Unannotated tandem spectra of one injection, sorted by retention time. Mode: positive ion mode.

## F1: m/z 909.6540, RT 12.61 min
366.9273 28
533.1368 52
604.5359 18
621.3797 29
697.4578 18
716.3500 22
737.4506 20
881.6949 62
905.2676 25
909.6464 999

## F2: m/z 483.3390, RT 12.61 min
89.0622 694
181.1251 321
228.2278 487
236.1493 653
298.1003 352
304.2060 321
329.1794 373
382.1864 549
443.2831 466
483.3407 999

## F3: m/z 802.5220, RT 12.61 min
177.1015 31
273.7040 35
279.1605 32
463.8045 37
515.1460 37
559.3337 42
599.4892 45
629.5500 36
734.4634 41
802.5331 999

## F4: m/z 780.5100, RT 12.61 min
184.0712 999
184.0812 793
394.8318 593
412.8606 515
549.5061 562
655.4279 390
695.3681 734
713.5089 968
746.9885 624
775.4292 421

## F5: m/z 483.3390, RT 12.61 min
121.1043 833
141.1274 594
151.1446 833
157.0874 952
262.7740 547
343.1958 547
363.0860 594
442.2902 571
442.3289 571
473.9773 999

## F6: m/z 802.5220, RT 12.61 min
207.0679 40
400.2411 37
403.3226 26
465.3396 40
719.4495 30
734.4426 36
734.4747 53
735.4808 39
735.5051 27
802.5333 999

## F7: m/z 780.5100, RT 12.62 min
216.1350 573
311.1563 795
347.0337 610
409.0889 721
486.3895 777
549.4957 906
567.3480 629
596.3814 814
604.5379 999
756.5381 666

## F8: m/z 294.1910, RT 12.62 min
105.0770 227
133.0652 132
165.0407 96
195.1026 89
209.1186 999
209.1282 327
223.1341 80
227.1332 117
237.1490 176
278.1889 155

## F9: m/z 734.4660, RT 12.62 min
170.1101 27
185.9943 14
451.8871 11
455.2363 28
564.0759 12
571.5007 13
582.3845 12
593.5566 22
693.3817 15
734.4725 999

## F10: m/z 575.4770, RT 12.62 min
67.0551 401
83.0865 535
95.0873 721
255.0659 350
265.2474 474
265.2618 999
328.1752 391
355.0667 401
355.0896 556
557.3748 401

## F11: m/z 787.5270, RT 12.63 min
291.2194 27
336.9438 60
342.2461 53
350.2156 44
588.3586 25
658.8815 32
746.5504 25
759.0229 35
760.5079 103
787.5294 999

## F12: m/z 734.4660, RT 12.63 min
107.0486 12
165.1014 25
167.9899 13
219.1845 21
301.2171 17
507.0822 12
570.5112 17
575.4578 14
685.7622 13
734.4739 999

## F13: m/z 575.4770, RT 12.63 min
97.1055 388
105.0690 246
181.1246 285
221.0825 436
244.8484 508
247.2482 349
281.0429 301
323.7704 936
355.0704 999
474.7468 333

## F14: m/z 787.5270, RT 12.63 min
214.1467 54
240.1547 22
291.2223 22
307.2525 22
675.4413 24
710.2933 32
731.4742 25
765.4501 24
773.3669 28
787.5234 999

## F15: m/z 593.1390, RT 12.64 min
221.0882 93
267.0085 472
281.0569 553
282.0588 83
292.2170 89
340.0475 85
355.0702 999
356.0669 127
538.2122 99
576.4869 177

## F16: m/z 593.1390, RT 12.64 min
147.0704 249
147.0808 142
221.0852 306
266.9974 512
267.0107 134
281.0453 190
281.0548 340
355.0669 999
355.0800 503
356.0705 536

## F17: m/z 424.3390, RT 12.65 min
100.0740 314
109.0747 210
128.0709 615
128.0818 205
182.1526 937
183.1584 195
210.1459 999
210.1579 232
344.1975 161
358.3283 156

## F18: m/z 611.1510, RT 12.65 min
221.1546 480
263.0128 500
284.9580 768
355.0720 903
372.1111 730
412.1891 999
414.3726 672
526.1903 519
527.3574 653
569.3705 519

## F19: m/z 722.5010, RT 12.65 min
79.0619 999
175.1283 549
224.1699 408
255.1158 534
289.2040 464
384.6511 450
552.3647 788
660.1696 492
698.9877 464
705.3709 366

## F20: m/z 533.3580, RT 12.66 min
107.0928 725
195.0998 842
262.0699 999
340.3053 529
341.7121 784
359.2898 548
376.3152 823
452.2675 509
460.2840 764
487.2865 646

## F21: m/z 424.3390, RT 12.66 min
111.0387 150
111.0497 272
112.0543 148
128.0683 793
182.1536 435
210.1483 999
211.1556 160
383.2842 99
383.3254 95
384.3052 150

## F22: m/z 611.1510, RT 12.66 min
109.0986 960
177.0567 500
177.1170 461
340.0084 422
341.0167 864
355.0789 999
368.1511 691
402.2769 422
427.3076 461
571.6836 845

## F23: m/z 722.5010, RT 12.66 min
180.0893 489
205.0585 999
365.1716 530
544.6931 510
564.3978 612
571.4529 612
640.9564 510
658.4419 632
685.8120 591
704.4013 632

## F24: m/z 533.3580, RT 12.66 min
105.0695 705
107.0816 784
189.1597 470
260.1768 999
276.8407 451
338.3359 438
338.3460 541
360.2608 451
461.3168 529
467.3409 490

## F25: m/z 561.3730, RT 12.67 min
185.1268 77
213.1322 136
267.1768 71
296.2951 74
314.1833 74
323.1469 77
384.8347 86
413.2638 107
439.8277 116
561.3782 999

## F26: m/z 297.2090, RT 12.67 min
116.1058 436
126.0973 366
186.1289 746
225.2493 478
241.0849 394
241.1818 394
251.1317 816
256.2784 999
267.0983 366
283.1342 366

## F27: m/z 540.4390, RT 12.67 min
126.0914 265
133.0834 168
138.0942 999
156.0946 176
156.1023 291
157.0425 137
174.1203 157
327.2190 137
497.3709 145
522.4517 590

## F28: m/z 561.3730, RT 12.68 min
145.0929 794
232.9037 717
234.8830 743
289.2503 820
313.2972 794
357.3137 999
481.3157 615
486.2552 845
520.2679 974
535.3000 615

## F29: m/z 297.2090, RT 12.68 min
97.0995 999
115.0574 425
122.1107 781
132.0527 678
211.1396 655
211.2130 425
212.1457 471
254.0921 437
254.1852 437
265.0226 632

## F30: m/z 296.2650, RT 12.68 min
67.0536 598
79.0571 502
83.0864 743
97.0997 752
97.1047 999
107.0888 427
121.1066 438
135.1141 762
185.1174 434
212.1542 704

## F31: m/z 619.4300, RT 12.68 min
99.0857 125
175.1289 242
233.1689 158
273.2158 146
452.2630 133
467.4778 175
471.4090 225
504.3252 175
584.3934 146
619.4251 999

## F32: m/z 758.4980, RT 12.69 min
263.1834 17
305.1984 31
312.2614 23
405.1442 36
441.2074 51
475.3440 54
549.4504 18
588.3083 83
697.5494 26
758.5029 999

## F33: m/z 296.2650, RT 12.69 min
69.0684 538
81.0702 576
83.0858 663
95.0883 999
100.0745 847
109.0973 509
109.1040 692
150.1456 701
266.1959 519
280.1256 528

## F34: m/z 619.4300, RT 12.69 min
117.0912 116
157.1305 92
282.8983 80
327.1523 110
348.2230 83
397.3245 154
451.2666 80
519.2826 163
598.3978 160
619.4256 999

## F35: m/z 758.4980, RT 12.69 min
89.0651 25
283.2119 22
300.0893 19
329.1641 18
382.2637 22
405.2185 22
571.1008 18
590.1452 23
630.4432 23
758.5076 999

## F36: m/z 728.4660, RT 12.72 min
193.1390 613
193.1568 421
227.2352 788
285.2756 999
307.2148 456
421.3353 543
568.4050 386
580.4380 578
667.9599 981
719.4684 596

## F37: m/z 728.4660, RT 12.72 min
136.9412 115
227.2454 136
387.1663 122
399.2099 178
404.1084 219
435.2718 143
481.2717 136
588.5065 146
698.3868 118
728.4562 999

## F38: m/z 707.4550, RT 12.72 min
140.0700 467
233.1716 500
352.2031 773
369.1304 580
375.2426 419
431.2133 483
522.7257 999
631.4982 516
663.4592 467
690.3643 757

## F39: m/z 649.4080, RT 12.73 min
117.0904 308
292.2288 441
328.1879 353
350.3098 999
423.3098 793
482.7436 382
517.5869 308
583.0751 617
590.4743 676
604.4545 426

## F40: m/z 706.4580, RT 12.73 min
117.0889 27
329.1819 44
395.1256 38
429.0910 29
463.9340 58
591.2405 30
661.4049 53
666.3635 38
697.9797 40
706.4586 999

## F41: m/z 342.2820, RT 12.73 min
71.0931 732
100.0785 465
136.9960 436
173.0580 577
177.0830 633
183.0736 929
244.1263 999
251.0989 732
301.0842 967
301.2564 619

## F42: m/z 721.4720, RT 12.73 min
323.0800 72
454.1292 78
461.2096 68
499.7694 84
505.3615 121
508.3211 131
526.2706 131
634.4966 143
708.1115 100
721.4767 999

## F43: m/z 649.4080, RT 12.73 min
149.1316 26
173.1198 32
249.9027 47
329.1391 103
349.1257 33
554.6383 36
566.9585 28
573.7804 32
606.0530 62
649.4144 999

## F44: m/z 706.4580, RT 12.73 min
217.1781 54
288.9409 37
341.1889 33
368.2000 38
373.2311 46
508.3417 75
565.5251 66
608.3450 57
661.4127 33
706.4635 999

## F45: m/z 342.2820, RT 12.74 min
149.0617 455
161.0970 233
173.0925 244
179.1080 233
190.1292 278
199.0633 366
217.0892 255
237.1510 433
301.0750 999
301.0911 562

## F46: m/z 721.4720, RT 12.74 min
416.2667 135
431.2033 125
458.2603 97
561.4835 84
624.4463 138
633.3043 71
664.5197 84
677.4777 71
694.1282 71
721.4678 999

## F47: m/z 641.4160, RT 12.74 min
640.9239 36
641.0724 10
641.3536 5
641.4313 999

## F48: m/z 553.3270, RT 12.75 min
121.1031 192
172.1264 150
177.1134 222
293.1798 258
298.9827 198
321.1051 132
324.9704 156
510.7417 132
517.4212 336
553.3288 999

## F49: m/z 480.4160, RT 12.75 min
100.1128 100
100.1181 124
157.0678 111
180.1817 111
318.1631 258
362.3358 417
362.3480 999
363.3459 138
439.3014 118
462.4456 98

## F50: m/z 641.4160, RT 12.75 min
640.9204 29
640.9396 24
641.4328 999
641.4966 6

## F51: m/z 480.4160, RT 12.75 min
89.0681 152
141.1777 173
318.1772 130
319.1740 129
320.1668 125
334.3496 200
362.3515 999
363.3467 244
369.1455 227
441.2963 192

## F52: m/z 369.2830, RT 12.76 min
57.0745 999
81.0743 346
95.0834 416
95.0888 283
221.1229 578
264.1744 376
270.2508 330
286.1931 571
294.1730 233
326.2917 255

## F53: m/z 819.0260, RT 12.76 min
170.0839 68
250.1783 106
256.1785 76
368.1599 93
410.1617 68
521.3711 76
539.7436 76
734.4838 365
758.3956 84
819.0180 999

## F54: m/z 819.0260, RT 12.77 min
139.9250 147
356.0797 85
429.2488 116
564.3925 121
652.3936 77
695.5609 77
734.4766 294
735.4802 65
809.5074 59
819.0320 999

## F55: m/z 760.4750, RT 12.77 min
167.9797 18
271.1695 21
333.1956 28
365.3434 24
478.2219 17
504.0966 14
624.3157 28
711.4397 20
752.4086 27
760.4805 999

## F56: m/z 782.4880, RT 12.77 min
299.1033 48
343.0780 89
366.2019 54
393.2977 776
413.2649 456
414.2784 75
549.4942 55
701.9823 77
711.6446 57
782.4915 999

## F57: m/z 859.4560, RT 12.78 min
200.0031 109
445.3760 134
580.7090 67
702.2672 73
761.4846 70
774.4862 108
774.5060 70
789.5511 76
838.9674 87
859.4550 999

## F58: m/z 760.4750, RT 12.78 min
89.0639 15
117.0948 15
269.2968 34
365.7769 20
387.2276 21
493.3606 16
617.0759 18
685.8055 17
703.7914 19
760.4801 999

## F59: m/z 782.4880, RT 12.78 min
157.0945 28
382.0263 33
393.2981 999
413.2651 430
415.2772 55
433.2998 54
563.3756 47
606.8383 34
693.2243 48
782.4949 461

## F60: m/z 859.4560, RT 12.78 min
301.2022 216
416.2701 162
547.9307 204
580.2507 150
734.4598 138
734.4906 156
792.7858 186
816.0474 186
821.5552 168
859.4501 999

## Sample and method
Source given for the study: cover crops
Preparation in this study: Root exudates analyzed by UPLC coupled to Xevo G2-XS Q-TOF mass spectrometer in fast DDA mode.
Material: root exudate
Dataset: CoverCrop RootExudates LCMS/MS DDA
